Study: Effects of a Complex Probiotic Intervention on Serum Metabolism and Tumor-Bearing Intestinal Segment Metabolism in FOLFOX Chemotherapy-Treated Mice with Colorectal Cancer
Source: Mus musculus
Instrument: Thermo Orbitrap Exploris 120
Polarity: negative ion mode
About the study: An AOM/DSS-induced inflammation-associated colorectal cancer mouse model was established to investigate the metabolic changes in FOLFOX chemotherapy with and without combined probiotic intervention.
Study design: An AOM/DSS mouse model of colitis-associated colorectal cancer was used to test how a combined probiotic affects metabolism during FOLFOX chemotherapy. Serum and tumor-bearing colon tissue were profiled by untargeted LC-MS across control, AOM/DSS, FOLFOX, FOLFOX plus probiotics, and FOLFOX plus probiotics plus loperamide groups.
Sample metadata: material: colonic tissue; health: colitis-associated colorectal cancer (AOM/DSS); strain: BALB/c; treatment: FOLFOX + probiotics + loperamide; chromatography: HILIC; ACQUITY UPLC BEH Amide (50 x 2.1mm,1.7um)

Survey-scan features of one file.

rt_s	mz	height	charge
100	815.626	3.7e5	1
100	841.642	3.2e5	1
100	579.170	2.6e5	-
100	359.094	2.3e5	-
100	257.088	2.2e5	-
100	615.147	1.6e5	-
100	149.045	1.6e5	-
100	151.040	1.3e5	-
101	155.001	1.1e6	-
101	233.102	9.0e5	-
101	296.099	6.9e5	-
101	84.620	5.4e5	-
101	293.065	3.0e5	-
101	248.012	2.7e5	-
101	811.467	2.1e5	-
101	817.641	2.1e5	-
101	228.027	2.0e5	-
101	320.083	1.6e5	-
101	561.340	1.5e5	-
101	226.980	1.4e5	-
101	525.364	1.3e5	-
102	253.049	5.1e5	-
102	822.511	4.6e5	1
102	390.194	3.5e5	-
102	849.531	3.5e5	1
102	364.069	3.3e5	-
102	142.050	3.2e5	-
102	275.031	2.9e5	-
102	865.504	2.9e5	1
102	143.991	2.7e5	-
102	795.493	2.5e5	-
102	158.082	2.2e5	-
102	272.056	2.1e5	-
102	226.030	1.6e5	-
102	588.359	1.4e5	-
102	294.112	1.4e5	-
102	838.599	1.3e5	-
102	230.023	1.3e5	-
102	115.040	1.2e6	-
102	792.584	1.0e6	1
